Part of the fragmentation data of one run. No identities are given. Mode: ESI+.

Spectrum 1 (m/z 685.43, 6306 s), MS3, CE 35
peak_mz,RA
297.4527,67
309.8581,20
360.1371,19
436.6826,48
439.5399,23
441.2730,91
462.0865,78
554.5236,56
568.3845,100
649.5457,20

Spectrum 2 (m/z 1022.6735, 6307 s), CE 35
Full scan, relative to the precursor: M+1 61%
peak_mz,RA
441.3629,11
582.4374,12
667.3993,11
681.4141,10
685.4522,100
794.4480,9
863.4257,14
891.4735,19
909.4558,16
1004.5748,51

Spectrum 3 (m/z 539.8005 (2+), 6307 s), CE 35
peak_mz,RA
517.1852,77
517.9277,38
530.0410,65
531.0847,100
741.4182,40
834.3817,75
852.4310,36
947.5418,40
965.5454,42
966.5877,38

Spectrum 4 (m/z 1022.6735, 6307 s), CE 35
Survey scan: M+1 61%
peak_mz,RA
441.3384,13
582.3403,16
685.4188,100
686.4149,60
863.5605,14
891.5377,22
892.5718,18
909.6360,15
1004.6423,38
1005.6096,51

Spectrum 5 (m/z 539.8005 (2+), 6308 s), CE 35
peak_mz,RA
517.7142,87
530.7626,100
531.6269,64
741.3581,52
834.4685,67
835.4234,31
836.4346,33
947.4268,38
965.5043,56
966.5269,35

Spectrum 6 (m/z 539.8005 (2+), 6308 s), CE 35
peak_mz,RA
531.1436,100
531.8080,32
741.4074,57
834.4622,77
835.4654,42
836.5278,39
947.4918,55
965.4539,77
966.5084,45
967.4695,31

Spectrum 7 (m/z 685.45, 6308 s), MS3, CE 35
peak_mz,RA
360.2760,25
395.2768,47
423.0541,37
441.3246,100
455.3458,39
459.3391,24
508.5258,28
536.4811,29
554.3690,60
667.3507,86

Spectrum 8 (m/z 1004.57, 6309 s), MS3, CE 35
peak_mz,RA
433.1334,33
546.3936,20
667.5040,100
760.3703,18
776.5977,28
828.5824,18
845.4874,32
873.3999,51
891.6691,75
986.7106,32

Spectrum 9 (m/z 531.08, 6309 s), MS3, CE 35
peak_mz,RA
234.8640,19
254.1056,75
311.3730,24
417.9810,43
427.0195,59
479.7968,30
486.9500,100
494.4818,23
496.1730,22
522.2827,50

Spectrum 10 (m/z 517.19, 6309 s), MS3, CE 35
peak_mz,RA
371.9624,15
445.9888,13
452.8721,10
470.5895,11
481.4015,59
487.8352,11
489.1307,11
496.3107,15
500.0076,20
508.7479,100

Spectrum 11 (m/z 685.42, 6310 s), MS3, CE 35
peak_mz,RA
328.1591,16
342.0961,19
413.4204,13
423.1837,38
441.2191,100
455.3427,14
459.1544,31
508.1826,66
554.1940,29
639.6632,15

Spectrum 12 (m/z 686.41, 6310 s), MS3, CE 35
peak_mz,RA
396.3027,31
423.0971,51
424.2172,40
441.2992,100
456.3308,53
509.2806,41
537.2529,31
554.1503,91
555.3569,89
668.5916,58

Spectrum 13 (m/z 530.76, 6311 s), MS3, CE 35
peak_mz,RA
354.0445,10
465.2034,47
480.1956,100

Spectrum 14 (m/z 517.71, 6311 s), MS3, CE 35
peak_mz,RA
154.9695,16
346.8546,48
377.3222,8
405.7407,39
410.6508,10
438.4720,18
452.2525,50
472.5016,67
496.6804,35
509.1248,100

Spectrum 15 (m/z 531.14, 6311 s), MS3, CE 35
peak_mz,RA
263.1240,36
472.9414,58
508.4207,27
513.8824,100
521.3336,45
522.7397,31

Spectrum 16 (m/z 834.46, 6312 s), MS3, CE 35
peak_mz,RA
520.6425,30
744.4323,35
751.8907,97
792.7798,21
816.7451,100

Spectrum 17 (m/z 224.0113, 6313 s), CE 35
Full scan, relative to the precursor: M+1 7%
peak_mz,RA
182.8906,100
200.9088,5

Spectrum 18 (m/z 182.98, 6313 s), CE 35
peak_mz,RA
141.8538,100

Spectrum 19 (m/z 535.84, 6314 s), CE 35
peak_mz,RA
377.9708,41
423.9571,49
429.7584,38
494.8069,61
514.6983,100
515.4211,70
517.4587,52
520.5871,36
523.6461,95
527.3055,37

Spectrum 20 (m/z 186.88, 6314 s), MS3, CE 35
peak_mz,RA
96.8272,12
114.7914,34
124.9099,40
142.9090,29
145.8302,100
158.8579,3
163.8543,6

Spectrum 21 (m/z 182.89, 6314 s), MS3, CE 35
peak_mz,RA
137.7901,5
138.9151,100
156.0420,3
175.5636,3

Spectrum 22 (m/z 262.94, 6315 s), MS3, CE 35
peak_mz,RA
172.7482,100
174.8049,97
190.8953,34
216.9065,3
218.8589,39

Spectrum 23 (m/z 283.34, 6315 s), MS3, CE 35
peak_mz,RA
261.1735,3
262.8470,100
271.6683,42
278.9003,3
280.3698,3

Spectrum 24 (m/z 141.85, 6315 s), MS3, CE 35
peak_mz,RA
97.7838,100
113.9287,6

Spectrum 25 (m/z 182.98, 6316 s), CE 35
peak_mz,RA
141.8517,100
159.7527,2

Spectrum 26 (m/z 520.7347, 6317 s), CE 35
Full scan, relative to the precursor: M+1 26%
peak_mz,RA
184.0046,3
479.8617,100
497.2630,5
500.2360,2
502.5872,4
507.2689,4

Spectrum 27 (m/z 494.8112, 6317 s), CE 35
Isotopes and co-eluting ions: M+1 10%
peak_mz,RA
453.8475,100
471.4653,9
472.1602,2

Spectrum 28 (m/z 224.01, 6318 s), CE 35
peak_mz,RA
178.0687,2
182.9700,100
200.8687,6
203.0866,6
206.0860,5
208.0459,4

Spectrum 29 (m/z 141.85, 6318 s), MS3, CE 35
peak_mz,RA
97.9144,100
113.8281,8

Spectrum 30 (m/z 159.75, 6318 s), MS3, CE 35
peak_mz,RA
80.5883,100
141.9056,88

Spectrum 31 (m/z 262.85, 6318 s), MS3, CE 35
peak_mz,RA
172.8187,91
174.8204,100
190.8465,29
218.9532,39
234.8532,2
236.8293,6

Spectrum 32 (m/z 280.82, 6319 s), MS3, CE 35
peak_mz,RA
229.6828,3
262.8810,100

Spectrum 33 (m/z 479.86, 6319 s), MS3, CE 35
peak_mz,RA
389.7847,100
407.0008,2
407.6635,18
431.0795,2
434.8117,60
435.8304,37
451.7765,5
452.5961,4
464.8137,3

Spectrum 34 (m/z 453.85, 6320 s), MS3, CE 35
peak_mz,RA
320.0386,7
363.8883,100
379.9316,9
408.8787,18
434.8907,2

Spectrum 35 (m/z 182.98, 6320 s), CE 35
peak_mz,RA
141.9077,100
159.7035,2

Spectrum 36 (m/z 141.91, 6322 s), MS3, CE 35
peak_mz,RA
97.9134,100
113.8802,5

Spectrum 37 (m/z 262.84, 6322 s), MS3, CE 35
peak_mz,RA
172.8389,92
174.7542,100
190.8891,34
208.8044,3
218.9465,52
236.8097,3

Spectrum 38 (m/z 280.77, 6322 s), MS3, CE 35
peak_mz,RA
241.3311,5
247.7009,3
262.9212,100

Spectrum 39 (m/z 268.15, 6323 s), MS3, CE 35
peak_mz,RA
212.0589,100
252.1152,7

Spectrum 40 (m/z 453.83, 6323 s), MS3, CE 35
peak_mz,RA
318.8908,3
319.8829,3
363.8700,100
379.8714,7
381.3555,3
408.9579,25
425.6787,3

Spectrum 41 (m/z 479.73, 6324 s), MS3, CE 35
peak_mz,RA
389.8441,100
407.7534,16
435.0064,63
435.8966,48
452.2797,6

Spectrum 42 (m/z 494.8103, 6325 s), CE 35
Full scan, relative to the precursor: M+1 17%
peak_mz,RA
405.2273,2
432.7841,3
453.8736,100
466.0098,3
467.1953,2
470.8671,4
473.9820,8
477.0776,2
482.7460,3
485.5213,5

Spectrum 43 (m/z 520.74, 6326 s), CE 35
peak_mz,RA
476.1746,3
476.8770,7
479.7302,100
497.5941,12
499.5954,4
500.5994,7
502.3837,4
503.3417,4
505.1252,2
511.3690,6

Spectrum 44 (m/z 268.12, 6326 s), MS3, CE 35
peak_mz,RA
212.1708,100
252.0962,8

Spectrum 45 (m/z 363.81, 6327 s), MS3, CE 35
peak_mz,RA
291.7339,6
318.8361,100
319.8829,77
337.2023,3

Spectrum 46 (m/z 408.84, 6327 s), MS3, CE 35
peak_mz,RA
318.9313,100
363.7339,4

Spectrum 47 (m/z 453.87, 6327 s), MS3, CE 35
peak_mz,RA
363.9167,100
379.7009,3
391.7388,3
409.0009,7
412.7309,3

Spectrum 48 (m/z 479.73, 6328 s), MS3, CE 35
peak_mz,RA
389.8706,100
407.7858,6
434.7762,61
435.7911,33
452.5744,3
453.2041,3
461.3965,3
464.9757,3

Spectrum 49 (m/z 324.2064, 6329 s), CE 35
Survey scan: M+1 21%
peak_mz,RA
268.2165,100

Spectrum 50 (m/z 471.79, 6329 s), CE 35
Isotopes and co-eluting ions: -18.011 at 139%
peak_mz,RA
412.8661,10
430.2406,26
431.0605,27
431.7580,40
449.4549,14
451.3919,31
453.1177,11
453.8501,100
457.8143,20
462.3068,41

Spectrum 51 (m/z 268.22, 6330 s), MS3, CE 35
peak_mz,RA
212.1004,100
252.2516,11

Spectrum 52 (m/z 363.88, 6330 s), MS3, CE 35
peak_mz,RA
273.8417,5
291.3492,3
291.9727,5
318.9156,100
319.8430,97
336.6217,3

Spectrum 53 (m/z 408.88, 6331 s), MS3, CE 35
peak_mz,RA
318.9019,100
319.8567,6
336.1184,2

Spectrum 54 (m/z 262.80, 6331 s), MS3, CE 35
peak_mz,RA
172.8234,100
174.8154,78
190.8754,23
218.8593,39
236.8636,4
243.8650,3
244.6433,9

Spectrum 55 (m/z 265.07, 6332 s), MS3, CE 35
peak_mz,RA
249.0452,100
251.0276,3

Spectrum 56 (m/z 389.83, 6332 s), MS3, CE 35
peak_mz,RA
114.6662,6
283.8969,14
301.7698,76
302.7167,7
345.9039,100
346.8045,4
363.8913,56

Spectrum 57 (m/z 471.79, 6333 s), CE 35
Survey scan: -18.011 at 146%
peak_mz,RA
383.4100,12
398.2781,14
427.6523,21
428.8549,12
430.3022,25
431.7015,40
449.0862,16
453.8512,100
456.7176,16
459.5277,19

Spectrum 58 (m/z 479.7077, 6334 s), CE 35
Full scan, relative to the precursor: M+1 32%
peak_mz,RA
389.7592,100
390.8226,6
407.6724,12
434.8042,55
435.7928,36
452.0186,5
456.1027,4
459.1078,3
461.3683,5
462.1845,7

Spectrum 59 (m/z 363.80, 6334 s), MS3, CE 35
peak_mz,RA
273.8860,3
291.8506,6
318.8369,100
319.8240,94

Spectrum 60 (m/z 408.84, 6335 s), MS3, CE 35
peak_mz,RA
318.8882,100

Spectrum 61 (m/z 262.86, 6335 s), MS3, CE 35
peak_mz,RA
172.8175,100
174.8413,94
190.8362,22
208.9306,4
218.8382,39
232.8723,3
234.3814,5
236.9057,2
244.8503,11

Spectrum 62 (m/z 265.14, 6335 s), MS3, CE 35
peak_mz,RA
249.0071,100
250.9586,3

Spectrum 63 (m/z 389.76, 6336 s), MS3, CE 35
peak_mz,RA
283.7832,96
284.8960,6
301.8133,29
315.9611,2
317.4157,3
345.7635,100
346.8232,9
361.7631,13
363.8032,33

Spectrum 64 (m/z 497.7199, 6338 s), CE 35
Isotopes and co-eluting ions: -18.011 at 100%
peak_mz,RA
357.3890,31
366.0542,18
447.8004,16
451.7317,50
456.9498,19
461.1148,22
477.3592,21
479.1981,36
479.8874,100
483.8790,61

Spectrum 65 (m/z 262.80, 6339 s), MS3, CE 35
peak_mz,RA
172.8049,100
174.8296,63
190.8196,14

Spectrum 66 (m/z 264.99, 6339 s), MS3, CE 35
peak_mz,RA
248.9669,100

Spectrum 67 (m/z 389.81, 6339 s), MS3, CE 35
peak_mz,RA
283.7962,57
284.7647,3
301.7386,21
345.8730,100
346.7873,8
361.8443,5
363.6407,17
379.8938,3

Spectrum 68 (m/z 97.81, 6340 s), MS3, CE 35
peak_mz,RA
56.7491,100

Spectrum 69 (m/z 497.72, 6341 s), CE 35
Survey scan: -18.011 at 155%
peak_mz,RA
351.3108,48
372.0595,35
451.0566,38
452.0092,43
456.6595,38
462.3151,47
468.5043,57
477.9044,74
483.6693,100
488.3463,62

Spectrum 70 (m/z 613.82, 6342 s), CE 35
peak_mz,RA
477.9265,59
506.7215,42
539.7252,63
547.7126,100
583.1677,54
587.8620,47
590.5484,48
593.2336,40
595.2693,66
604.2249,83

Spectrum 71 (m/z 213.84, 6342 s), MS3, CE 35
peak_mz,RA
113.9391,10
172.9032,100
183.8620,33
185.9314,15
186.9395,4
190.8844,11
195.7646,99

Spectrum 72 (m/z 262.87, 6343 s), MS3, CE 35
peak_mz,RA
173.0329,88
175.0224,100
190.8098,100
218.8664,39

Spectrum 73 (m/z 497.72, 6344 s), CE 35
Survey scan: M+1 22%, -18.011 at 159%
peak_mz,RA
365.7509,24
447.9130,24
450.6689,25
451.2762,41
456.4975,25
469.9868,24
476.7353,45
478.9337,50
479.9372,100
480.7043,82

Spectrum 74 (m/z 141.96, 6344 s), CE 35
peak_mz,RA
113.8584,100
114.8399,8
124.0152,5

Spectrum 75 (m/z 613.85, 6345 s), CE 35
peak_mz,RA
495.9199,19
506.2278,40
523.5139,100
554.9407,17
572.5651,23
576.5817,33
582.0472,18
584.9333,80
587.1046,45
591.2112,17

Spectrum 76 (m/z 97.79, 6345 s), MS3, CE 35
peak_mz,RA
56.6810,100

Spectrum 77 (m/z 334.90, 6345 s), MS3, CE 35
peak_mz,RA
272.8717,12
288.7879,15
290.9453,4
306.7711,100
324.7172,13

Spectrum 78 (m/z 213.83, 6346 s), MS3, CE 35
peak_mz,RA
113.9212,6
172.8387,100
183.8229,55
185.8636,5
186.8803,9
190.9327,13
195.9014,83

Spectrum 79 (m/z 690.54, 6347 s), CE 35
peak_mz,RA
584.8912,55
615.9995,38
643.5729,73
649.5436,58
653.3672,99
662.9079,91
669.8442,58
675.9965,40
678.9382,100
683.2095,47

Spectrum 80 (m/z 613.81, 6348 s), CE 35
peak_mz,RA
513.7706,41
523.7514,57
524.6657,37
577.2562,83
578.0804,28
579.5540,69
592.6235,28
595.3160,100
597.8157,61
604.6418,50

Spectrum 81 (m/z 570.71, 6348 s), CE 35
peak_mz,RA
260.2167,10
480.8848,49
491.3265,23
495.7128,15
496.8126,100
529.7147,9
533.1207,6
535.7908,7
552.3286,11
559.4493,19

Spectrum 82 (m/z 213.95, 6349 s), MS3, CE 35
peak_mz,RA
122.9645,4
168.7616,4
172.8946,76
183.8747,27
185.7951,4
190.9784,13
195.8830,100

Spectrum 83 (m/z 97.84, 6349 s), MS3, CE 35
peak_mz,RA
56.7950,100

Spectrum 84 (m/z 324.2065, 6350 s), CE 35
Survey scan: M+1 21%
peak_mz,RA
212.0170,2
268.1362,100

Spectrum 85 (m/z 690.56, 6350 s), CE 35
peak_mz,RA
414.2561,30
539.8138,24
585.7286,48
600.0870,34
626.6069,41
649.5729,48
660.6871,24
662.3413,32
667.0084,100
673.0450,31

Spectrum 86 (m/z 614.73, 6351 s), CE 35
peak_mz,RA
503.0220,62
553.9579,56
568.7690,77
570.1101,100
582.1968,58
586.9567,65
587.8474,59
597.0279,60
602.6169,58
606.0641,85

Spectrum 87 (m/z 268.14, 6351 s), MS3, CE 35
peak_mz,RA
212.0640,100
252.2068,6

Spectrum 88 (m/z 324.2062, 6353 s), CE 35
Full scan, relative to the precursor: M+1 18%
peak_mz,RA
212.0881,3
268.1356,100

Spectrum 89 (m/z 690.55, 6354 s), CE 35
peak_mz,RA
348.3601,75
499.9168,65
520.6480,52
597.9883,81
625.5992,42
627.8351,97
649.8382,50
658.0495,72
670.1334,100
672.5877,82

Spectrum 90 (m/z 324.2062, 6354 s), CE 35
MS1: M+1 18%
peak_mz,RA
213.1362,3
268.1742,26
269.1693,100
279.0100,2
284.9070,5
307.0276,6
315.8284,7

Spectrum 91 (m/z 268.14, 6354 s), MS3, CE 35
peak_mz,RA
212.1323,100
252.2157,8

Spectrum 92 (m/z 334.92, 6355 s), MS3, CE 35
peak_mz,RA
272.7733,8
288.9999,11
306.9199,100
324.7637,12

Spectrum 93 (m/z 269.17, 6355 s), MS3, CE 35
peak_mz,RA
211.0695,6
212.1662,22
213.1343,100
253.0632,9

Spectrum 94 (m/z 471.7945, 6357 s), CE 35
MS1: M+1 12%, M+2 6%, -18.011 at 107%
peak_mz,RA
425.7502,17
431.7556,13
435.9105,23
448.1353,31
449.1238,47
451.2329,28
452.9784,17
453.9141,100
459.7726,16
471.7944,14

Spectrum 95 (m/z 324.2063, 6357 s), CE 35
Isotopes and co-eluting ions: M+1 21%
peak_mz,RA
268.1400,23
269.2090,100
279.2919,2
285.0083,9
306.8597,6
307.7320,5
311.0996,3
316.2696,6
318.9626,3
320.3549,2

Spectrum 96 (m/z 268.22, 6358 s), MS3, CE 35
peak_mz,RA
212.1499,100
252.1994,7

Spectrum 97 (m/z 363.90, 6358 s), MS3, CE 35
peak_mz,RA
273.9954,5
291.7282,8
318.7996,100
319.8715,93
336.7140,2

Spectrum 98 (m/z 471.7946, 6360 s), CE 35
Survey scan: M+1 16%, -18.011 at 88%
peak_mz,RA
330.3214,10
426.4916,15
430.2075,25
431.7116,26
434.8005,13
453.8377,100
457.8398,21
462.2265,27
463.0305,23
467.3755,20

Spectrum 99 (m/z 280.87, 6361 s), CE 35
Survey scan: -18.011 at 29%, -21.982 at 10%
peak_mz,RA
249.0996,13
262.8987,62
265.1002,100

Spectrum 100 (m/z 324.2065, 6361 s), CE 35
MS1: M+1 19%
peak_mz,RA
212.7934,4
268.1314,23
269.2465,100
284.1343,3
284.9238,2
306.9660,9

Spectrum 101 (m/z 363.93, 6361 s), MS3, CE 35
peak_mz,RA
273.7693,2
291.8628,8
318.8441,97
319.9133,100
320.9478,2
336.6714,2

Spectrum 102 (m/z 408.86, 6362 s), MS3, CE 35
peak_mz,RA
174.5586,3
318.8539,100

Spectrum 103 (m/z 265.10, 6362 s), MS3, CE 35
peak_mz,RA
69.4174,2
249.0046,100

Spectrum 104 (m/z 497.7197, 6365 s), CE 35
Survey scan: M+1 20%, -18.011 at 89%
peak_mz,RA
446.3891,28
460.8280,23
464.8661,35
477.5068,25
479.4241,100
480.0623,24
483.3693,36
485.2451,30
488.0500,48
495.3293,23

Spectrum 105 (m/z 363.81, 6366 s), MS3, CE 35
peak_mz,RA
273.8273,3
291.8672,7
318.8434,100
319.9061,92
336.1866,3

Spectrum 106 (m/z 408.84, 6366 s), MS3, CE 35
peak_mz,RA
318.9202,100

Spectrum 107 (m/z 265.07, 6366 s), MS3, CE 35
peak_mz,RA
249.0636,100

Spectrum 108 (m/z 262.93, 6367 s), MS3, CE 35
peak_mz,RA
174.8954,100

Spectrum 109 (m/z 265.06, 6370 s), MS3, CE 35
peak_mz,RA
248.9158,100

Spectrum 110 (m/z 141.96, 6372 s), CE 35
peak_mz,RA
97.8419,100
113.9458,6

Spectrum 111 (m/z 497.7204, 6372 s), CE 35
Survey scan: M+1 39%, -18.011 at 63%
peak_mz,RA
354.1506,23
381.1726,32
385.3974,18
404.9760,26
439.0227,61
453.6671,76
461.0271,32
474.8318,100
479.7539,28
482.6936,39

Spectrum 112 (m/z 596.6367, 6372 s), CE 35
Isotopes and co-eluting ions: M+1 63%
peak_mz,RA
254.2938,15
500.5040,9
505.4852,14
522.7635,100
523.5988,6
524.4291,14
525.0955,3
539.0175,5
540.2121,18
572.3549,20

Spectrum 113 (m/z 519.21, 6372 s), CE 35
peak_mz,RA
404.3005,54
444.9371,46
463.7711,100
481.8294,90
490.8043,44
491.7211,52
505.7056,39
510.1120,59
511.6627,49

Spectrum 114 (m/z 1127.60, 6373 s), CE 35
peak_mz,RA
342.8744,43
1016.0236,100
1045.7034,86

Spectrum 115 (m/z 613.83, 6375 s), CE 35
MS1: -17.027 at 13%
peak_mz,RA
329.3954,100
342.4280,17
523.8429,65
541.6993,24

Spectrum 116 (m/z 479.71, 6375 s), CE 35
peak_mz,RA
389.8516,100
390.9252,18
434.8480,72
435.7874,18
452.1783,12
461.4377,19
463.2565,11
465.2385,7
468.3903,16
475.3147,11

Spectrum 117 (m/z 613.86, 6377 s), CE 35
peak_mz,RA
236.2935,100

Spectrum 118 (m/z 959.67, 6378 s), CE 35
peak_mz,RA
369.7882,100
449.7118,59

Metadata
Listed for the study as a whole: food metagenome, blank sample
Instrument: LTQ-FT (Thermo Fisher Scientific)
Run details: organism: food metagenome; food: Natto
Study: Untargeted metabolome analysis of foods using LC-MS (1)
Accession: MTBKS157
